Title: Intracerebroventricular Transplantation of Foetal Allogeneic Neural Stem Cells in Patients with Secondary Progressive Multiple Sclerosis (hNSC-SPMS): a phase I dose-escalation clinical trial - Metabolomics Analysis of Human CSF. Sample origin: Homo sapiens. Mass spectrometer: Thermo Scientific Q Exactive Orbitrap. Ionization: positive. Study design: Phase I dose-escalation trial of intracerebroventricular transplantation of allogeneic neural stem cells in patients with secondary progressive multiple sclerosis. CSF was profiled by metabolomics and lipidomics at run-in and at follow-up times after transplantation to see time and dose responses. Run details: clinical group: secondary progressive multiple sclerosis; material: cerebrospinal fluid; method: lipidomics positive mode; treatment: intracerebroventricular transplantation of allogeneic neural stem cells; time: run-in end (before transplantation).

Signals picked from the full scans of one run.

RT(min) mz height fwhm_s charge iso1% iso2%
4.79 216.0532 9.3e4 5 - - -
4.79 160.0169 9.0e4 7 - - -
4.79 279.1118 9.0e4 7 - - -
4.79 180.0454 8.9e4 7 - - -
4.79 260.0808 8.8e4 7 - - -
4.79 216.0910 8.7e4 7 - - -
4.79 379.0750 8.5e4 4 - - -
4.79 143.0551 8.2e4 7 - - -
4.79 319.0174 7.6e4 4 - - -
4.79 360.0440 7.4e4 5 - - -
4.79 261.1550 7.3e4 7 - - -
4.79 158.9725 6.7e4 8 - - -
4.79 201.0973 6.6e4 7 - - -
4.79 176.9832 6.3e4 8 - - -
4.79 237.0638 6.1e4 5 - - -
4.79 238.0612 5.6e4 7 - - -
4.79 261.1810 5.4e4 5 - - -
4.79 247.1139 5.3e4 34 - - -
4.79 179.0478 4.9e4 8 - - -
4.79 361.0415 4.9e4 5 - - -
4.79 222.0051 4.7e4 4 - - -
4.79 221.1599 4.7e4 5 - - -
4.79 142.0349 4.0e4 12 - - -
4.79 179.0766 3.5e4 8 - - -
4.79 217.0119 3.2e4 31 - - -
4.79 284.3314 3.1e4 5 - - -
4.79 172.9758 3.1e4 5 - - -
4.79 368.4254 2.6e4 5 - - -
4.79 236.0426 2.0e4 5 - - -
4.81 141.9835 2.8e5 7 - - -
4.81 183.0101 1.7e5 5 - - -
4.81 161.0144 1.6e5 7 - - -
4.81 197.0222 1.5e5 7 - - -
4.81 247.1667 1.3e5 10 - - -
4.81 140.9958 1.2e5 7 - - -
4.81 155.9955 1.2e5 7 - - -
4.81 175.9854 1.1e5 7 - - -
4.81 157.9747 1.0e5 7 - - -
4.81 182.0224 9.8e4 7 - - -
4.81 175.0014 8.9e4 5 - - -
4.81 160.0066 7.4e4 7 - - -
4.81 204.9939 6.2e4 5 - - -
4.81 216.0280 5.1e4 7 - - -
4.81 239.9778 4.8e4 5 - - -
4.81 157.9910 4.6e4 5 - - -
4.81 240.0279 4.4e4 7 - - -
4.81 257.9328 4.3e4 5 - - -
4.81 142.9913 4.2e4 5 - - -
4.81 177.9808 4.2e4 5 - - -
4.81 143.9810 3.5e4 5 - - -
4.83 280.9543 8.0e4 5 - - -
4.83 146.1653 6.6e4 5 - - -
4.83 282.9496 3.0e4 5 - - -
4.83 165.1136 1.6e4 9 - - -
4.85 164.9206 6.7e4 9 - - -
4.85 154.1202 5.8e4 7 - - -
4.85 362.9575 5.4e4 7 - - -
4.85 140.1046 5.3e4 8 - - -
4.85 363.9544 2.5e4 5 - - -
4.85 306.8519 1.8e4 5 - - -
4.87 213.1597 1.3e4 5 - - -
4.90 278.1794 1.7e4 5 - - -
